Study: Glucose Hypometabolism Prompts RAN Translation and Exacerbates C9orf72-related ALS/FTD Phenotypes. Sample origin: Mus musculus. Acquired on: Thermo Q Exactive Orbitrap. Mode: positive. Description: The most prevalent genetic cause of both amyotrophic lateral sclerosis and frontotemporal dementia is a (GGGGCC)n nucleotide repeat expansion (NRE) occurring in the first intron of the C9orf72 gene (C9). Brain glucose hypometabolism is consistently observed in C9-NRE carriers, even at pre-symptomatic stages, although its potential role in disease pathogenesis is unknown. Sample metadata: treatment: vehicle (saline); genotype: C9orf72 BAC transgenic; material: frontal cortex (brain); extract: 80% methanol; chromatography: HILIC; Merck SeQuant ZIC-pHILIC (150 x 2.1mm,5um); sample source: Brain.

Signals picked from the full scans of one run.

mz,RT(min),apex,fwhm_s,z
171.112,7.93,9.9e5,113,-
74.096,7.93,5.2e5,80,-
151.075,7.93,3.1e5,21,1
136.061,7.97,4.7e5,20,-
132.076,8.01,4.1e5,29,-
182.117,8.04,1.2e6,29,1
105.042,8.04,9.3e5,178,-
187.107,8.04,4.2e5,11,1
118.086,8.08,8.2e6,14,1
83.060,8.08,2.8e6,24,-
104.107,8.08,2.5e6,5,-
241.154,8.10,1.3e6,14,1
72.081,8.10,3.3e5,12,-
159.112,8.10,3.0e5,16,1
83.060,8.12,2.6e6,6,-
198.088,8.12,1.1e6,10,1
160.096,8.12,4.6e5,12,1
112.087,8.12,3.2e5,69,-
116.070,8.14,3.4e7,11,1
117.074,8.14,2.0e6,11,1
194.117,8.14,1.0e6,25,-
166.086,8.14,3.4e5,23,1
203.138,8.14,3.4e5,10,1
157.097,8.14,3.3e5,10,1
70.065,8.14,3.1e5,11,-
284.098,8.16,1.4e6,12,1
114.066,8.16,1.4e6,16,-
306.080,8.16,1.0e6,12,1
152.056,8.16,7.6e5,12,1
170.092,8.18,8.4e5,25,-
231.169,8.20,1.3e6,11,1
88.075,8.20,3.8e5,15,1
104.107,8.22,5.8e7,5,-
168.101,8.22,3.0e6,21,-
219.097,8.24,3.2e5,11,1
114.091,8.26,1.1e6,24,-
123.055,8.26,9.0e5,36,-
104.107,8.29,8.2e7,10,-
229.154,8.29,5.1e5,15,1
136.061,8.29,4.5e5,31,-
148.113,8.33,7.9e5,19,-
104.103,8.33,6.9e5,12,-
143.081,8.33,3.5e5,6,1
132.076,8.33,2.9e5,7,-
114.091,8.39,1.1e6,7,-
114.066,8.41,1.4e6,14,-
143.081,8.41,3.8e5,5,1
132.076,8.41,3.0e5,12,-
83.060,8.45,3.7e6,9,-
95.060,8.45,4.6e5,24,-
162.104,8.47,7.8e5,9,-
175.107,8.49,3.0e5,12,1
211.068,8.51,3.3e5,10,-
162.112,8.53,1.9e8,9,1
146.117,8.53,1.4e7,6,1
160.133,8.53,1.2e7,7,1
161.136,8.53,1.1e6,7,-
163.109,8.53,6.8e5,9,-
74.096,8.53,3.5e5,19,-
114.066,8.55,1.4e6,15,-
189.086,8.55,3.0e5,18,-
104.107,8.58,1.5e8,5,1
168.101,8.58,6.5e6,7,1
114.091,8.58,1.2e6,14,-
105.104,8.58,5.0e5,5,-
104.107,8.62,2.4e8,9,1
105.104,8.62,8.7e5,10,1
104.110,8.66,1.0e6,10,-
148.113,8.68,7.9e5,13,-
122.081,8.68,4.5e5,5,-
136.075,8.68,3.9e5,6,-
105.110,8.70,8.3e6,5,-
181.028,8.72,2.5e6,181,-
114.066,8.72,1.2e6,6,-
182.081,8.74,4.3e6,13,1
265.111,8.74,6.7e5,17,1
165.054,8.74,3.8e5,13,1
81.045,8.76,1.0e6,49,-
86.096,8.76,6.0e5,5,-
241.049,8.79,5.7e5,134,-
222.054,8.81,1.4e6,199,-
165.050,8.81,7.6e5,178,-
206.077,8.81,4.5e5,173,1
122.081,8.83,3.1e6,14,1
161.092,8.83,1.3e6,12,1
134.117,8.87,3.6e5,26,1
118.086,8.96,4.0e6,17,1
86.096,8.96,3.2e6,13,1
139.050,8.96,2.6e6,10,1
130.159,8.96,1.5e6,86,-
187.036,8.96,5.7e5,10,1
170.092,8.98,2.1e6,10,1
175.107,9.02,1.2e6,14,1
157.060,9.07,4.6e5,12,1
171.112,9.09,8.5e5,45,-
95.060,9.09,4.5e5,77,-
106.086,9.11,1.9e6,5,-
112.087,9.11,4.0e5,45,-
83.060,9.18,2.1e6,9,-
176.091,9.20,1.9e6,13,1
126.102,9.20,1.3e6,25,-
385.127,9.20,4.1e5,16,1
252.143,9.22,4.5e5,13,1
74.096,9.22,3.6e5,42,-
106.086,9.29,6.1e6,14,1
104.070,9.35,1.4e6,40,-
144.982,9.35,8.3e5,47,-
146.980,9.35,3.8e5,45,-
166.053,9.37,5.8e5,9,1
219.097,9.37,5.6e5,8,1
123.055,9.42,8.8e5,45,-
133.073,9.42,7.7e5,4,-
104.107,9.46,1.1e6,11,-
336.086,9.46,2.9e5,6,-
114.091,9.48,1.3e6,71,-
90.055,9.48,1.2e6,5,-
362.082,9.48,3.0e5,9,-
280.091,9.50,3.5e6,9,1
537.193,9.50,7.0e5,6,1
296.065,9.50,5.5e5,10,1
114.066,9.52,2.3e6,7,-
515.211,9.52,7.2e5,7,1
411.160,9.52,5.0e5,7,-
258.109,9.54,6.2e7,13,1
389.178,9.56,5.9e6,11,1
542.229,9.56,4.6e5,8,1
132.059,9.56,3.6e5,27,-
132.091,9.56,3.2e5,13,-
520.247,9.58,6.1e5,11,1
132.063,9.58,4.2e5,28,-
90.055,9.60,3.5e6,4,-
132.092,9.60,6.2e5,10,-
651.316,9.60,4.3e5,11,1
154.058,9.62,2.9e6,21,1
263.130,9.62,3.8e5,11,-
132.076,9.64,7.7e8,12,1
264.142,9.64,1.3e6,15,-
136.047,9.64,7.2e5,18,-
809.403,9.64,2.9e5,12,1
263.145,9.66,6.6e7,17,1
133.079,9.66,3.2e7,23,1
114.066,9.66,4.6e6,8,-
83.060,9.66,3.1e6,31,-
525.283,9.66,2.8e6,11,1
285.127,9.66,1.2e6,17,-
416.196,9.66,8.8e5,13,1
656.352,9.66,5.2e5,11,1
394.214,9.66,3.2e5,12,-
133.073,9.68,7.7e6,27,1
132.081,9.68,5.3e6,27,-
787.421,9.68,3.1e5,8,-
115.050,9.68,2.9e5,21,-
132.072,9.70,5.2e6,9,-
132.068,9.70,1.1e6,22,-
678.334,9.70,3.3e5,12,-
114.066,9.72,5.5e6,32,-
90.055,9.74,4.5e6,11,-
132.080,9.74,4.0e6,23,-
132.069,9.74,2.3e6,19,-
132.084,9.74,1.4e6,23,-
132.067,9.74,9.9e5,15,-
190.129,9.74,5.7e5,22,-
547.266,9.74,3.4e5,15,-
83.060,9.78,3.5e6,17,-
81.045,9.78,1.0e6,23,-
132.093,9.78,5.7e5,21,-
129.066,9.80,5.4e6,17,1
132.065,9.80,6.8e5,9,-
132.060,9.80,5.2e5,10,-
276.143,9.82,2.0e6,11,1
217.129,9.82,1.2e6,13,1
230.095,9.82,1.0e6,15,-
343.163,9.82,5.6e5,29,1
361.164,9.82,4.2e5,11,-
170.032,9.82,3.5e5,23,-
260.134,9.82,3.1e5,13,-
131.081,9.84,4.0e5,14,-
120.065,9.86,4.6e6,14,1
132.101,9.92,5.4e5,7,-
262.127,9.95,4.0e5,10,-
146.092,9.97,4.2e6,11,1
189.123,9.97,3.8e5,11,-
74.096,10.01,3.8e5,41,-
112.087,10.01,3.8e5,16,-
105.042,10.03,5.9e5,11,1
81.045,10.05,9.5e5,10,-
157.079,10.05,6.1e5,23,-
130.050,10.05,3.0e5,5,-
104.070,10.07,2.8e6,5,-
144.982,10.07,8.8e5,14,1
171.149,10.09,8.2e5,135,-
132.101,10.09,6.5e5,9,-
247.057,10.09,5.9e5,10,1
171.112,10.13,7.8e5,39,-
248.112,10.13,6.7e5,10,1
84.044,10.13,2.9e5,5,-
169.058,10.15,2.1e6,7,1
185.032,10.15,3.0e5,7,-
176.102,10.17,3.1e6,11,1
143.048,10.17,1.0e6,4,-
123.055,10.19,1.0e6,29,-
104.065,10.19,4.4e5,18,-
83.060,10.21,2.9e6,21,-
90.055,10.21,1.5e6,14,-
84.044,10.21,1.1e6,5,-
293.144,10.21,9.6e5,12,1
104.067,10.21,6.3e5,8,-
128.026,10.21,3.7e5,5,-
147.069,10.23,1.8e6,8,-
81.045,10.23,9.0e5,17,-
147.068,10.23,6.7e5,12,-
104.065,10.23,4.3e5,6,-
74.096,10.23,4.1e5,61,-
145.097,10.23,3.0e5,17,-
104.067,10.25,1.2e6,7,-
126.016,10.25,8.0e5,8,-
315.157,10.25,4.8e5,22,-
147.076,10.27,2.7e8,14,1
130.049,10.27,7.3e7,14,1
171.076,10.27,8.2e6,14,1
148.073,10.27,2.1e6,14,1
114.091,10.27,1.3e6,19,-
104.074,10.27,1.3e6,17,-
127.086,10.27,5.0e5,22,-
86.060,10.29,1.1e7,11,-
126.017,10.29,1.1e6,12,-
101.071,10.29,1.1e6,15,1
136.061,10.29,5.3e5,112,-
772.147,10.29,3.6e5,12,1
104.070,10.31,1.8e8,15,1
114.066,10.31,4.0e6,9,-
147.071,10.31,1.6e6,8,-
522.119,10.31,1.6e6,9,1
127.021,10.31,1.3e6,12,-
148.003,10.31,9.7e5,24,-
272.090,10.31,9.2e5,11,1
105.067,10.31,7.3e5,17,-
647.133,10.31,5.4e5,11,1
130.045,10.31,4.3e5,11,-
397.104,10.31,3.7e5,9,-
126.022,10.33,1.6e8,13,1
167.048,10.33,1.6e7,13,1
87.044,10.33,1.3e7,15,1
251.036,10.33,1.1e7,9,1
143.048,10.33,8.7e6,13,1
127.025,10.33,3.7e6,12,-
128.070,10.33,3.6e6,18,-
229.084,10.33,1.4e6,9,1
479.113,10.33,7.6e5,9,1
108.011,10.33,5.2e5,11,-
604.127,10.33,3.8e5,11,1
376.050,10.35,1.3e6,9,1
501.064,10.35,6.8e5,9,1
127.019,10.37,6.1e5,13,-
86.060,10.41,9.6e6,12,1
104.107,10.41,3.1e5,55,-
87.044,10.45,8.3e6,9,-
310.112,10.45,1.5e6,12,1
274.091,10.45,5.3e5,10,1
292.102,10.45,3.5e5,11,1
158.153,10.47,8.6e5,271,-
170.057,10.47,3.4e5,12,-
104.070,10.49,8.6e7,10,-
118.086,10.49,1.3e6,26,-
144.982,10.49,8.4e5,5,-
171.149,10.51,8.1e5,6,1
171.112,10.51,7.9e5,5,-
76.039,10.51,5.5e5,6,-
574.093,10.53,4.1e5,11,1
118.061,10.55,3.9e6,11,1
131.053,10.55,7.5e5,11,-
133.060,10.57,3.1e6,11,1
148.080,10.59,2.2e6,12,-
130.159,10.59,1.7e6,68,-
664.114,10.59,1.1e6,12,1
144.982,10.59,9.6e5,11,1
76.039,10.59,8.2e5,9,-
112.087,10.59,5.3e5,29,-
227.113,10.62,8.3e6,12,1
266.122,10.64,9.6e5,12,1
81.045,10.64,8.3e5,27,-
95.060,10.64,4.6e5,424,-
309.128,10.66,7.8e5,28,1
216.062,10.68,1.0e7,11,1
238.044,10.68,1.0e6,12,1
233.112,10.68,6.0e5,10,1
198.052,10.68,3.7e5,10,1
399.143,10.74,3.3e6,15,1
159.076,10.76,1.1e6,6,-
261.143,10.80,4.5e6,11,1
198.084,10.80,6.0e5,9,1
241.128,10.82,2.6e7,11,1
156.076,10.82,1.5e7,14,1
106.049,10.82,5.3e6,11,1
123.055,10.82,1.1e6,32,-
171.112,10.82,1.1e6,38,-
223.118,10.82,8.6e5,11,1
110.071,10.82,4.6e5,12,1
242.126,10.82,3.5e5,11,-
176.102,10.84,7.5e6,11,1
159.076,10.84,1.9e6,6,1
118.086,10.84,1.5e6,22,-
252.107,10.84,3.7e5,12,1
194.048,10.84,3.5e5,11,-
224.102,10.84,3.3e5,11,1
426.046,10.90,1.9e6,13,1
559.156,10.92,2.8e6,13,1
136.061,10.92,1.2e6,40,-
370.051,10.92,8.4e5,16,1
637.133,10.92,4.0e5,13,1
348.069,10.94,3.7e7,13,1
695.131,10.96,6.4e5,10,1
591.101,10.96,5.7e5,11,1
395.160,10.96,3.1e5,13,1
263.049,10.96,2.9e5,13,-
531.134,10.98,5.1e6,11,1
83.060,10.98,3.2e6,21,-
367.138,10.98,2.3e6,11,1
185.070,10.98,5.7e5,8,-
124.999,10.98,2.9e5,13,-
184.073,11.00,1.7e8,13,1
262.050,11.00,9.0e6,13,1
206.055,11.02,7.7e5,18,1
288.074,11.02,6.6e5,12,1
388.341,11.02,3.7e5,761,1
232.128,11.04,4.8e6,12,1
270.063,11.04,3.0e5,11,-
123.055,11.06,1.1e6,13,-
340.027,11.06,3.8e5,24,1
137.070,11.08,6.7e5,10,-
308.104,11.11,4.2e5,11,-
491.155,11.13,8.4e5,11,1
308.090,11.15,8.6e7,12,1
615.173,11.15,9.4e5,11,1
179.048,11.15,6.8e5,12,-
233.058,11.15,3.3e5,13,1
519.177,11.17,5.8e5,13,1
637.155,11.17,3.2e5,13,-
83.060,11.19,2.4e6,8,-
144.982,11.19,8.9e5,10,-
132.101,11.19,8.5e5,79,1
163.132,11.23,4.8e6,305,-
114.091,11.25,1.3e6,32,-
148.052,11.25,1.2e6,14,-
84.044,11.25,1.1e6,5,-
330.072,11.27,5.0e6,20,1
346.046,11.27,7.6e5,19,1
245.112,11.27,6.8e5,14,1
156.076,11.31,2.8e6,8,-
114.066,11.31,2.2e6,20,-
148.049,11.31,4.7e5,9,-
189.086,11.33,5.8e5,14,1
74.096,11.33,3.7e5,22,-
125.071,11.33,3.5e5,462,-
148.060,11.34,4.3e8,13,1
130.049,11.34,4.6e7,13,1
102.055,11.34,5.8e6,12,1
171.076,11.34,5.4e6,13,1
84.044,11.34,3.7e6,12,1
131.053,11.34,2.5e6,13,1
149.057,11.34,1.6e6,13,1
171.149,11.34,8.8e5,392,-
131.033,11.34,4.8e5,13,-
295.113,11.34,3.9e5,12,-
170.042,11.34,3.3e5,14,-
163.132,11.38,4.8e6,8,-
130.159,11.38,1.5e6,13,-
81.045,11.38,8.3e5,15,-
359.147,11.38,3.4e5,19,1
192.023,11.40,3.9e5,15,-
158.153,11.42,9.2e5,21,-
114.066,11.44,2.2e6,12,-
162.075,11.46,9.8e6,12,1
489.113,11.46,1.7e6,11,1
144.065,11.46,1.1e6,7,1
304.113,11.46,4.1e5,11,1
116.070,11.46,3.7e5,18,-
194.084,11.46,3.5e5,32,1
137.070,11.48,2.5e6,20,1
130.159,11.48,1.6e6,6,-
132.101,11.54,8.4e5,7,-
212.094,11.56,1.4e7,32,1
171.112,11.56,1.2e6,30,-
134.044,11.58,3.6e7,10,1
156.076,11.58,4.1e6,29,-
135.048,11.58,2.1e6,8,1
116.034,11.58,2.0e6,7,1
114.066,11.60,2.1e6,60,-
88.039,11.60,2.0e6,10,1
102.055,11.60,1.1e6,10,-
175.071,11.60,9.7e5,10,1
157.060,11.60,7.2e5,10,1
74.023,11.60,4.0e5,10,-
233.149,11.62,2.9e7,12,1
276.118,11.62,1.3e7,10,1
144.101,11.62,2.2e6,11,1
231.097,11.62,1.3e6,12,1
298.100,11.62,5.4e5,10,1
203.052,11.62,3.5e5,12,-
244.078,11.64,3.1e5,12,-
